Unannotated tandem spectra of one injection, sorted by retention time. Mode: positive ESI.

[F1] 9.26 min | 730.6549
393.2932, 100; 394.3036, 21; 338.1832, 20; 311.1402, 16; 515.8218, 15;
388.8707, 15; 393.2504, 15; 323.9242, 15; 226.9504, 14; 362.9252, 14;
395.3094, 14; 158.9615, 13; 337.1044, 13; 360.3176, 13; 353.9240, 13;
391.1891, 13; 516.4774, 13; 451.3862, 12; 530.8640, 12; 254.9172, 12;
728.5658, 12; 200.9439, 11; 302.9001, 11; 456.8401, 11; 605.9083, 11;
318.8721, 11; 320.8653, 11; 378.9029, 11

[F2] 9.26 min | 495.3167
226.9451, 100; 158.9657, 79; 422.8707, 45; 493.3101, 40; 209.0819, 39;
208.0644, 37; 363.1906, 37; 357.1249, 35; 375.2863, 35; 123.0411, 32;
463.2688, 32; 330.8922, 30; 269.1554, 29; 382.8030, 29; 200.9552, 26;
368.8830, 25; 360.8656, 22; 490.2296, 22; 381.0023, 21; 318.7868, 19;
488.6754, 16

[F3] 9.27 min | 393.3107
149.0236, 100; 150.0265, 30; 120.9927, 8; 193.1507, 7; 333.1710, 7;
373.2280, 7; 105.0761, 7; 169.0413, 6; 262.8659, 5; 281.1826, 4;
132.0761, 4; 152.0290, 2

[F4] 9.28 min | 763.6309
393.2985, 100; 394.3024, 34; 391.2784, 27; 392.2762, 21; 226.9525, 19;
158.9626, 18; 404.9327, 11; 429.2397, 10; 334.2253, 10; 200.9547, 9;
129.9916, 9; 423.0444, 9; 433.3232, 9; 270.9684, 8; 353.1023, 8;
336.9274, 8; 657.4807, 8; 272.7732, 8; 379.9053, 8; 423.8757, 8;
352.9067, 8; 557.4001, 8; 587.1295, 8; 404.9047, 8; 602.7747, 8;
566.8939, 7; 201.9475, 7; 638.8304, 7

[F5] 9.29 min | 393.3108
149.0240, 100; 150.0291, 19; 289.8464, 15; 180.1086, 14; 279.1552, 12;
123.0422, 12; 151.0253, 12; 375.2472, 12; 276.1706, 9; 354.2792, 9;
255.0339, 7; 244.8776, 7; 282.1760, 5; 151.1329, 4

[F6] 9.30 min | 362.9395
158.9645, 100; 226.9496, 49; 361.1638, 21; 250.1093, 20; 361.2230, 20;
227.9641, 19; 277.1471, 19; 361.2734, 18; 137.0633, 17; 293.1730, 16;
346.2045, 16; 167.0659, 16; 203.0586, 16; 361.1903, 15; 161.1133, 15;
160.9694, 14; 317.2068, 14; 90.9811, 12; 360.2151, 12; 194.1154, 12;
161.0931, 11; 253.1590, 10; 323.7337, 10; 324.0345, 8; 240.0587, 7

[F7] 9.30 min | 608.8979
200.9540, 100; 226.9565, 33; 336.9303, 33; 249.1632, 21; 606.4380, 21;
135.0807, 16; 238.1753, 16; 539.3118, 15; 393.2974, 14; 90.9754, 14;
158.9682, 13; 519.8843, 13; 268.9487, 12; 405.9084, 12; 371.2293, 12;
184.8969, 12; 202.9583, 12; 383.8663, 11; 419.0770, 11; 276.9285, 11;
323.0394, 11; 365.0585, 11; 227.9550, 11; 337.9301, 11; 556.8439, 11;
391.1729, 11; 190.9260, 10; 179.1191, 10

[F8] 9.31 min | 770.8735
226.9531, 100; 362.9323, 35; 158.9713, 21; 430.9104, 21; 413.2630, 20;
414.2780, 19; 223.1102, 19; 379.1666, 14; 228.9545, 12; 371.1756, 12;
243.9389, 12; 271.1237, 12; 270.9926, 10; 294.9371, 10; 395.2100, 10;
227.9791, 10; 322.8498, 10; 351.1396, 10; 560.9702, 10; 724.7739, 10;
242.9443, 9; 431.2511, 9; 402.1361, 9; 380.2369, 9; 431.9303, 9;
503.8776, 9; 498.9183, 8; 236.9391, 8

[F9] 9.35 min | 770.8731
226.9509, 100; 294.9377, 43; 413.2679, 38; 430.9146, 36; 158.9613, 32;
362.9244, 29; 184.0737, 26; 323.2264, 23; 498.8914, 22; 599.1527, 21;
379.1790, 18; 566.7832, 18; 301.1326, 17; 488.7770, 16; 433.8647, 16;
364.9720, 15; 352.9105, 15; 227.9532, 14; 399.2209, 14; 516.8895, 14;
522.3062, 14; 566.8922, 14; 480.3438, 13; 567.1954, 13; 569.8196, 13;
385.2331, 13; 401.2115, 12; 514.8780, 12

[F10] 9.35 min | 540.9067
200.9529, 100; 201.9571, 23; 312.2965, 22; 405.2319, 21; 539.3888, 21;
539.3260, 19; 158.9611, 19; 336.9257, 18; 356.2232, 17; 473.3643, 16;
135.0001, 15; 287.1196, 15; 523.4074, 15; 174.9497, 15; 337.1669, 15;
471.2321, 14; 399.8772, 14; 282.2982, 13; 361.3235, 13; 226.9567, 12;
475.3365, 12; 381.2941, 11; 353.1872, 10; 511.2491, 10; 539.2751, 10

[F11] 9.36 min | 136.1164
121.0879, 100; 120.0814, 33; 122.0912, 26; 134.0952, 25; 106.0655, 12;
105.0553, 12; 104.0582, 12; 118.0615, 8; 92.0465, 7; 96.0745, 7;
95.0861, 6; 103.0536, 6; 95.0609, 6; 93.0595, 6; 123.0080, 5;
117.0688, 5; 123.0941, 5; 107.0701, 4; 119.0778, 4; 123.0632, 4;
91.0544, 3

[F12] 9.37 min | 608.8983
200.9529, 100; 320.8619, 16; 336.9239, 16; 280.8913, 13; 266.0399, 11;
326.9077, 10; 388.8310, 10; 350.2570, 10; 268.9433, 10; 575.3625, 10;
185.8926, 9; 249.1450, 9; 577.3835, 9; 130.9891, 9; 282.9865, 9;
316.0355, 9; 266.9821, 8; 466.8527, 8; 360.8544, 8; 226.9414, 8;
221.1152, 8; 157.0780, 8; 352.9140, 8; 259.1385, 8; 467.3129, 8;
475.0413, 8; 173.0752, 7; 242.9422, 7

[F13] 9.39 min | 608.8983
200.9506, 100; 226.9522, 12; 142.0698, 10; 404.8268, 9; 292.2407, 9;
267.9713, 8; 310.9311, 7; 337.1774, 7; 276.1581, 7; 306.9034, 7;
209.9835, 7; 269.9427, 7; 201.9550, 6; 395.1548, 6; 268.9626, 6;
416.8881, 6; 447.2476, 6; 607.3894, 6; 576.8285, 6; 375.9341, 6;
158.9642, 5; 377.0346, 5; 606.4176, 5; 220.1454, 5; 235.1390, 5;
307.2521, 5; 97.9681, 4; 472.8918, 4

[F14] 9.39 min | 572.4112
266.1320, 100; 460.2704, 66; 512.3839, 61; 348.1629, 54; 202.1163, 50;
301.2259, 50; 175.9486, 47; 200.9515, 47; 226.9538, 46; 317.1719, 46;
243.9295, 45; 158.9633, 44; 299.0641, 44; 393.2976, 44; 401.2549, 44;
248.1296, 42; 447.3023, 42; 569.3866, 42; 381.2935, 41; 569.3154, 41;
216.9193, 39; 317.1223, 37; 129.9842, 37; 249.1197, 36; 420.8513, 36;
240.9172, 35; 220.1247, 33; 303.2742, 33

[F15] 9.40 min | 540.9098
200.9510, 100; 135.0057, 16; 451.2634, 16; 265.9618, 14; 200.9833, 14;
253.1376, 14; 132.9869, 14; 446.9026, 14; 335.1413, 12; 420.8839, 12;
202.9547, 12; 539.3021, 12; 539.3438, 11; 226.1446, 11; 226.9470, 11;
252.8844, 11; 310.9119, 10; 417.7297, 10; 538.8170, 10; 236.1013, 8;
201.9664, 8; 310.2350, 8; 277.0352, 8; 336.9180, 7; 317.1117, 4;
539.3853, 4; 140.9618, 4

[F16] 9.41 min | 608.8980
200.9519, 100; 336.9293, 32; 404.9154, 26; 226.9474, 22; 362.9220, 22;
123.0434, 21; 338.9785, 17; 249.1674, 16; 200.9845, 16; 242.9209, 15;
495.2136, 14; 606.9190, 14; 605.4246, 14; 606.4391, 14; 251.1599, 14;
570.8990, 14; 243.9423, 13; 605.4833, 13; 607.3947, 13; 209.0794, 13;
405.2964, 12; 227.9745, 12; 268.9437, 12; 406.9166, 11; 607.3505, 11;
311.2180, 11; 406.2104, 11; 517.7319, 11

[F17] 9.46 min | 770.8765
226.9526, 100; 430.9182, 54; 362.9299, 43; 294.9438, 25; 393.3026, 23;
296.9485, 19; 498.9095, 19; 755.3842, 18; 265.9721, 17; 434.9063, 16;
382.8934, 16; 388.8434, 16; 415.1964, 16; 158.9683, 16; 431.9314, 15;
632.4868, 15; 501.9639, 14; 228.9582, 13; 566.9001, 13; 412.8517, 12;
295.9547, 12; 411.3286, 12; 184.0716, 11; 362.8577, 11; 404.1233, 11;
442.2961, 11; 573.8702, 11; 308.2304, 11

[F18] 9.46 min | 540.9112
200.9523, 100; 226.9510, 40; 135.0040, 37; 197.0766, 16; 253.1129, 14;
341.1770, 13; 140.9550, 13; 427.9657, 13; 378.9315, 12; 268.9399, 12;
269.1363, 12; 252.8850, 12; 288.8457, 12; 265.9592, 11; 129.9891, 11;
274.9034, 11; 323.8640, 11; 195.1052, 10; 230.1281, 10; 279.1999, 10;
455.2686, 10; 475.4108, 10; 393.3026, 10; 475.3414, 9; 232.9110, 9;
528.8174, 8; 158.9596, 8; 295.1439, 8

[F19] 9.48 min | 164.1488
134.0949, 100; 135.1034, 96; 120.0796, 35; 136.1035, 32; 122.0974, 23;
148.1136, 23; 149.1192, 17; 107.0737, 15; 121.0872, 14; 151.0634, 12;
146.0953, 12; 119.0715, 10; 133.0979, 10; 149.1396, 10; 133.0800, 9;
106.0656, 9; 148.1338, 9; 105.0616, 8; 106.9055, 6; 136.9412, 6;
95.0727, 4

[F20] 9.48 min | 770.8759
226.9473, 100; 362.9257, 42; 158.9642, 34; 430.9102, 27; 498.9231, 26;
294.9416, 24; 414.2844, 15; 184.0655, 14; 381.3333, 14; 394.8710, 14;
616.5125, 13; 498.8919, 13; 699.1216, 13; 735.8535, 13; 615.0507, 12;
228.9545, 12; 149.0205, 11; 768.9880, 11; 214.1079, 11; 701.7816, 11;
107.9658, 11; 436.3102, 11; 671.5566, 11; 431.9066, 11; 498.8253, 10;
200.9556, 10; 432.8584, 10; 514.8695, 10

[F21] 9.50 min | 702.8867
226.9504, 100; 158.9644, 31; 294.9393, 24; 362.9296, 23; 227.9502, 23;
501.4239, 13; 167.9196, 13; 502.8733, 12; 280.8947, 11; 200.9525, 11;
632.4360, 11; 295.9510, 11; 700.5476, 10; 362.8553, 10; 336.9315, 10;
184.0737, 9; 685.2247, 9; 361.3197, 9; 656.9581, 9; 427.8870, 9;
364.9263, 8; 366.8792, 8; 368.8833, 8; 494.3499, 8; 544.8864, 8;
566.8826, 8; 660.8355, 8; 663.1653, 7

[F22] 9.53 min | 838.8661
430.9190, 100; 362.9220, 47; 226.9511, 35; 363.9390, 22; 498.9005, 20;
566.8076, 18; 514.8984, 18; 621.0077, 17; 364.9154, 16; 647.8194, 16;
336.9335, 16; 812.8136, 16; 158.9672, 16; 200.9443, 15; 434.8441, 15;
450.2548, 15; 200.9641, 14; 243.9394, 14; 566.8760, 14; 431.9162, 14;
497.8524, 14; 658.9193, 14; 270.9810, 13; 294.9359, 13; 402.3490, 13;
634.8838, 13; 393.2987, 12; 435.0932, 12

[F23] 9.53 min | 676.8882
404.9204, 100; 336.9279, 42; 540.8865, 27; 200.9554, 20; 353.0792, 17;
472.9026, 15; 430.9085, 14; 482.2088, 14; 337.9242, 13; 448.9255, 13;
541.8161, 12; 674.5035, 12; 405.9538, 12; 642.4107, 12; 507.4186, 12;
338.9420, 11; 362.9318, 11; 388.8553, 11; 464.8904, 11; 675.3501, 11;
226.9514, 11; 243.9361, 11; 491.3903, 11; 541.9088, 11; 618.4810, 11;
587.7844, 10; 540.7974, 10; 609.9039, 10

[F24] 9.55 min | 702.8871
226.9514, 100; 362.9324, 59; 200.9518, 21; 158.9672, 20; 294.9429, 16;
430.9111, 15; 242.9272, 13; 228.9643, 13; 498.9144, 13; 548.8199, 13;
252.8693, 12; 190.9220, 12; 429.8206, 12; 641.4830, 12; 321.1871, 11;
329.2443, 11; 566.8835, 11; 340.9088, 11; 346.0949, 10; 566.8267, 10;
362.8621, 10; 447.9142, 10; 539.4608, 9; 578.8777, 9; 430.8362, 9;
643.5312, 9; 614.3552, 8; 432.9124, 8

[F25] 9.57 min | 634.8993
226.9516, 100; 294.9375, 23; 158.9619, 19; 277.1449, 10; 362.9176, 10;
631.4355, 9; 429.1971, 9; 598.9043, 8; 151.1488, 8; 324.9031, 8;
207.0954, 7; 228.9476, 7; 249.1608, 7; 273.1439, 7; 291.2281, 7;
362.8535, 7; 330.8853, 6; 531.4883, 6; 605.2917, 6; 633.3573, 6;
363.9385, 6; 421.2193, 6; 430.8397, 6; 361.0701, 6; 375.9346, 6;
544.8028, 6; 429.1575, 6; 432.8041, 6

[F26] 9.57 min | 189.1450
134.0968, 100; 149.1205, 46; 159.0899, 28; 150.1244, 23; 117.0646, 17;
122.0959, 14; 131.0735, 14; 146.0807, 14; 106.8972, 12; 135.0997, 11;
173.1014, 10; 145.0890, 4

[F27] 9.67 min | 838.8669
430.9102, 100; 226.9504, 61; 362.9276, 39; 498.9069, 31; 432.9399, 19;
158.9631, 15; 566.8881, 14; 294.9402, 13; 134.9961, 12; 227.9678, 12;
355.1828, 12; 703.8477, 12; 713.6920, 11; 702.8976, 10; 481.2157, 10;
501.0175, 10; 836.6837, 10; 457.2524, 10; 732.5187, 9; 500.9106, 9;
769.4495, 9; 398.8981, 9; 634.8845, 9; 648.5571, 9; 358.1333, 8;
704.7984, 8; 672.1376, 8; 243.9324, 8

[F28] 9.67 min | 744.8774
404.9134, 100; 472.9023, 54; 226.9494, 37; 336.9330, 25; 459.2974, 24;
608.8851, 24; 540.8866, 19; 270.9722, 19; 545.0620, 18; 413.2549, 17;
643.2816, 17; 473.9135, 17; 285.1732, 16; 385.2324, 16; 158.9642, 15;
718.8265, 15; 416.2989, 14; 474.9361, 14; 437.8859, 14; 264.8981, 13;
333.8999, 13; 220.1748, 13; 294.9515, 13; 401.9326, 13; 453.8458, 13;
555.3178, 13; 543.3813, 12; 403.7781, 12

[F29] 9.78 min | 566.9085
226.9508, 100; 158.9654, 22; 227.9592, 16; 294.9360, 13; 565.3138, 7;
359.8902, 7; 224.9398, 6; 160.9677, 6; 326.3531, 6; 372.1039, 5;
298.9157, 5; 454.8678, 5; 501.2399, 5; 90.9801, 5; 294.8488, 5;
364.8721, 5; 433.1053, 5; 445.1325, 5; 297.0605, 5; 176.9662, 5;
329.2393, 4; 231.9301, 4; 362.9206, 4; 234.9129, 4; 160.1808, 4;
235.1631, 4; 565.3706, 4; 272.9228, 4

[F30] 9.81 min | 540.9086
200.9522, 100; 447.8452, 12; 135.0049, 12; 158.9677, 11; 205.0837, 10;
337.0785, 10; 269.9556, 10; 538.3400, 9; 538.2705, 9; 201.9521, 9;
268.9331, 9; 174.9520, 8; 202.9546, 8; 301.0703, 8; 226.9499, 8;
273.1828, 7; 443.2830, 7; 466.8305, 7; 335.2103, 7; 537.7962, 7;
539.3804, 7; 320.8615, 7; 522.7697, 7; 539.2925, 7; 255.0600, 6;
313.0912, 6; 403.1505, 6; 510.3485, 6

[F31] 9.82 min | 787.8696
226.9490, 100; 310.9278, 44; 158.9616, 42; 243.9370, 35; 378.9128, 34;
200.9493, 29; 447.8987, 28; 430.9094, 28; 362.9204, 24; 123.0431, 20;
294.9444, 18; 587.4399, 18; 416.8716, 17; 379.9085, 17; 527.9054, 17;
657.7529, 17; 451.1870, 16; 514.9066, 15; 309.9938, 15; 421.8916, 15;
227.9485, 14; 443.9176, 14; 756.4816, 14; 296.9922, 14; 540.3514, 14;
586.8372, 14; 308.8902, 13; 625.8755, 13

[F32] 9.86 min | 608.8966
200.9510, 100; 226.9539, 24; 336.9269, 20; 265.9594, 18; 606.3870, 17;
135.0046, 16; 540.3607, 12; 269.2106, 12; 310.9348, 12; 158.9632, 12;
403.2263, 11; 532.8232, 11; 183.1025, 11; 557.8484, 11; 203.0226, 10;
294.8626, 10; 159.9694, 10; 605.3905, 10; 251.1181, 10; 201.9611, 10;
226.0756, 10; 225.0805, 9; 556.8195, 9; 303.2359, 9; 185.1116, 8;
383.8897, 8; 433.3623, 8; 357.9524, 8

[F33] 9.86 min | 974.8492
226.9525, 100; 566.8806, 76; 430.9134, 75; 498.9053, 75; 362.9325, 58;
634.8711, 45; 499.9311, 29; 702.9397, 29; 294.9336, 29; 568.8904, 28;
583.9095, 28; 432.9330, 28; 774.0381, 27; 860.7558, 25; 158.9616, 24;
839.8296, 24; 600.9260, 23; 770.8687, 22; 795.6985, 22; 453.3498, 21;
227.9587, 21; 242.9232, 21; 836.7584, 20; 612.4996, 20; 730.7960, 20;
461.9413, 20; 482.1678, 20; 651.8606, 18

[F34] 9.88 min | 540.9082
200.9516, 100; 135.0053, 28; 226.9525, 26; 228.9574, 20; 282.2767, 20;
437.9899, 18; 181.0776, 18; 503.3052, 18; 320.8542, 16; 285.1765, 16;
270.9800, 16; 121.0665, 15; 90.9764, 15; 205.0865, 15; 384.7051, 14;
398.8661, 14; 539.3386, 13; 136.0038, 13; 338.1828, 13; 372.1540, 13;
230.9250, 13; 310.9230, 13; 462.3776, 13; 336.9396, 12; 252.8715, 12;
338.8529, 12; 223.0931, 11; 242.9232, 11

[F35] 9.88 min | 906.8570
226.9500, 100; 430.9142, 88; 498.9023, 57; 362.9280, 49; 566.8907, 33;
566.8970, 32; 270.9734, 21; 516.8884, 19; 568.9919, 17; 241.1058, 16;
369.2075, 16; 156.9830, 16; 242.9294, 16; 733.6447, 16; 650.8751, 16;
268.9363, 15; 411.8602, 15; 135.0007, 15; 284.9379, 15; 502.9079, 15;
266.9556, 14; 719.8297, 14; 838.5208, 13; 432.9274, 13; 298.9674, 13;
582.8951, 13; 395.9105, 12; 328.8929, 12

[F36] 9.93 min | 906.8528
430.9149, 100; 498.9014, 84; 226.9507, 43; 566.8906, 32; 158.9591, 26;
362.9252, 24; 733.7794, 19; 447.9040, 18; 702.8582, 18; 905.3375, 17;
381.2932, 15; 434.9256, 15; 594.3335, 15; 429.2745, 15; 729.5482, 15;
495.2076, 15; 678.9030, 15; 413.2669, 14; 499.8910, 14; 692.8557, 14;
712.1348, 14; 837.7314, 14; 432.9219, 13; 583.8757, 13; 634.8694, 13;
836.8215, 13; 489.1588, 13; 500.9016, 13

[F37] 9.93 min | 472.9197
200.9558, 100; 136.0038, 24; 158.9581, 23; 197.9699, 20; 135.0058, 19;
130.9889, 18; 205.1235, 18; 129.9863, 16; 259.1060, 16; 348.8946, 16;
198.9624, 16; 195.0628, 14; 471.3563, 14; 219.0658, 14; 225.1011, 13;
283.1534, 13; 471.2699, 12; 426.8163, 9; 362.9588, 8; 467.8371, 8;
388.1321, 7; 471.3087, 6

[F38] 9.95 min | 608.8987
200.9524, 100; 336.9280, 18; 226.9492, 14; 265.9542, 13; 270.9757, 10;
268.9321, 10; 267.0631, 9; 277.1754, 8; 129.9910, 8; 174.9468, 8;
207.0980, 8; 284.2632, 7; 495.3541, 7; 228.9576, 7; 325.0605, 7;
398.8624, 7; 320.8545, 7; 545.4246, 7; 201.9522, 7; 607.3392, 7;
157.9296, 6; 374.9083, 6; 397.1790, 6; 476.3343, 6; 266.9655, 6;
158.9628, 6; 245.9353, 6; 509.2523, 6

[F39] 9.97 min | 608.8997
200.9530, 100; 226.9506, 44; 158.9673, 21; 268.9385, 19; 140.9570, 11;
291.0851, 11; 549.8258, 11; 132.9897, 11; 228.9546, 10; 320.8795, 10;
270.9745, 10; 326.9794, 10; 336.9273, 9; 446.9025, 9; 428.1582, 9;
556.8433, 9; 606.3795, 9; 224.0902, 9; 202.9490, 8; 493.2878, 8;
411.2065, 8; 310.9715, 8; 378.9034, 8; 448.9875, 8; 521.3643, 8;
607.3687, 8; 380.9516, 8; 606.6479, 8

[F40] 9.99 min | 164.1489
135.1036, 100; 134.0962, 49; 120.0793, 22; 149.1179, 17; 121.0854, 15;
136.1062, 13; 107.0728, 10; 148.1110, 10; 146.0940, 9; 94.0795, 8;
115.0512, 7; 93.0571, 7; 105.0549, 6; 122.0957, 6; 150.1178, 6;
137.1026, 5; 149.0881, 5; 104.0601, 5; 134.0636, 5; 147.1046, 5;
131.0664, 5; 137.1096, 4; 106.0632, 4; 132.0823, 4; 108.0772, 4;
72.0806, 2

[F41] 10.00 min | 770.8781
226.9504, 100; 362.9271, 79; 430.9128, 26; 294.9381, 23; 363.9280, 14;
228.9504, 12; 158.9609, 11; 507.2556, 11; 352.8911, 10; 409.2151, 10;
355.1866, 10; 682.5588, 10; 197.0749, 9; 364.9219, 9; 465.2108, 9;
516.8388, 9; 365.9072, 9; 442.2990, 9; 432.9151, 9; 566.8839, 9;
702.8344, 8; 325.0604, 8; 565.1156, 8; 767.5902, 8; 265.1055, 8;
428.8789, 8; 640.8459, 8; 381.3011, 7

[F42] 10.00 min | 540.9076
200.9518, 100; 129.9887, 15; 226.9507, 15; 204.1016, 14; 353.0968, 13;
158.9641, 13; 498.2950, 13; 341.9002, 12; 256.1195, 12; 277.0086, 12;
201.9550, 12; 539.2972, 11; 539.3574, 11; 202.9602, 11; 336.9361, 11;
339.1535, 11; 107.9655, 10; 337.1845, 10; 406.7911, 10; 197.9728, 10;
302.1556, 10; 135.0047, 9; 475.3487, 9; 329.9044, 9; 383.2155, 9;
320.8651, 8; 328.8569, 8; 217.1114, 8

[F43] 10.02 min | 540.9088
200.9512, 100; 226.9500, 27; 505.2981, 18; 107.9675, 15; 135.0026, 14;
201.9504, 14; 158.9645, 13; 202.9572, 12; 539.3290, 12; 216.9821, 12;
336.9466, 12; 539.4030, 12; 268.9417, 12; 490.8060, 12; 333.1471, 11;
200.0276, 11; 500.1443, 11; 368.1639, 11; 290.2160, 10; 294.1008, 10;
394.8971, 10; 475.2353, 10; 539.2458, 10; 175.9509, 10; 298.9087, 9;
538.6082, 9; 539.3613, 8; 268.8480, 8

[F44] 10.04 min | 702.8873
226.9525, 100; 362.9267, 17; 294.9444, 13; 158.9626, 11; 430.9006, 10;
700.4721, 7; 320.1605, 5; 385.3897, 5; 420.8881, 5; 227.9536, 5;
123.0104, 4; 612.9893, 4; 372.1552, 4; 295.9410, 4; 498.9008, 4;
135.0011, 4; 473.8152, 4; 631.4461, 4; 527.8246, 3; 333.2030, 3;
531.4659, 3; 591.3698, 3; 359.2198, 3; 699.5426, 3; 301.2059, 3;
311.1443, 3; 254.8764, 3; 383.8909, 3

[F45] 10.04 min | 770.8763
226.9514, 100; 362.9279, 47; 294.9375, 19; 430.9101, 19; 158.9614, 16;
277.1154, 10; 363.9269, 9; 365.8587, 9; 227.9598, 8; 200.9537, 8;
498.9053, 8; 750.0004, 8; 366.9368, 8; 288.9201, 8; 363.9579, 7;
385.9095, 7; 175.9516, 7; 431.9087, 7; 279.1167, 6; 289.1976, 6;
566.8927, 6; 709.8234, 6; 413.2593, 6; 435.2217, 6; 466.8577, 6;
502.8828, 6; 160.9733, 6; 394.8789, 6

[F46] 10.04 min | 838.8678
430.9139, 100; 362.9270, 75; 226.9524, 46; 363.9351, 24; 498.8933, 23;
770.8546, 21; 634.9266, 18; 363.0586, 18; 573.1791, 18; 675.7613, 17;
228.9581, 17; 158.9616, 16; 465.2208, 16; 256.9586, 16; 213.0753, 15;
216.9214, 15; 555.0005, 15; 364.9279, 15; 634.8865, 15; 829.9759, 15;
253.1952, 14; 404.9078, 14; 330.2415, 14; 90.9786, 13; 174.9447, 13;
746.8698, 13; 200.9614, 13; 835.5870, 13

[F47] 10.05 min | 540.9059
200.9524, 100; 226.9488, 24; 218.9693, 15; 132.9923, 14; 252.8835, 14;
186.8900, 13; 467.8730, 13; 135.0036, 13; 306.1689, 13; 336.9261, 12;
197.9762, 12; 223.1682, 12; 312.1843, 11; 466.8706, 11; 158.9649, 11;
537.5024, 11; 356.8737, 11; 539.3912, 11; 265.9582, 10; 271.0562, 10;
294.1327, 10; 310.9337, 10; 209.0852, 9; 268.9339, 9; 129.9845, 9;
539.3404, 9; 230.9197, 9; 335.0874, 8

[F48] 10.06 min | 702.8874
226.9514, 100; 362.9283, 20; 294.9398, 11; 430.9192, 10; 227.9495, 7;
200.9510, 7; 158.9597, 6; 216.9244, 6; 392.9001, 5; 572.8600, 5;
228.9552, 5; 613.5482, 5; 404.9146, 5; 295.9377, 5; 498.9148, 5;
227.0110, 4; 397.1245, 4; 420.8809, 4; 592.8034, 4; 129.9891, 4;
295.0106, 4; 565.3113, 4; 301.2129, 4; 329.2406, 4; 159.9599, 4;
415.2654, 4; 700.4745, 4; 203.0488, 4

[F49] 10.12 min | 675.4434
200.9525, 100; 336.9262, 41; 226.9502, 29; 158.9657, 26; 265.9576, 21;
266.9564, 17; 270.9742, 15; 420.8480, 14; 498.8918, 14; 128.9564, 13;
436.8631, 13; 673.3234, 13; 302.9768, 13; 421.8366, 12; 611.4232, 12;
337.9203, 12; 201.9526, 11; 132.9853, 11; 203.0004, 11; 292.1596, 11;
633.4830, 11; 268.9491, 11; 337.8471, 11; 382.3093, 11; 404.9170, 11;
320.8730, 11; 388.8511, 11; 642.4053, 11

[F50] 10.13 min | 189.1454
134.0956, 100; 149.1205, 46; 135.0993, 32; 160.0979, 15; 150.1193, 15;
186.1126, 14; 146.0902, 14; 148.1093, 13; 100.9533, 11; 172.1080, 11;
174.1202, 10; 118.0616, 9; 175.1341, 9; 155.0073, 5

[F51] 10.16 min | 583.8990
226.9491, 100; 379.9091, 44; 243.9397, 43; 158.9627, 34; 197.0890, 26;
242.9265, 26; 382.3007, 22; 237.1176, 21; 539.0572, 21; 420.8933, 20;
400.8961, 19; 309.1562, 19; 311.9269, 18; 310.9154, 18; 251.1246, 18;
362.9288, 17; 409.2314, 15; 227.9499, 15; 447.9171, 15; 393.2818, 15;
265.9602, 14; 529.4706, 14; 294.9408, 13; 470.3203, 13; 582.3576, 13;
336.9252, 13; 378.8840, 13; 244.9500, 12

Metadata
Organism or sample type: Acropora yongei
Acquired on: maXis
Preparation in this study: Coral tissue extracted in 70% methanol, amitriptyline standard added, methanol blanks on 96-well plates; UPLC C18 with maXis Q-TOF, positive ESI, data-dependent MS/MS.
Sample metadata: material: coral tissue extract; method: C18 UPLC, positive ESI, maXis Q-TOF; extract: 70% methanol
Title: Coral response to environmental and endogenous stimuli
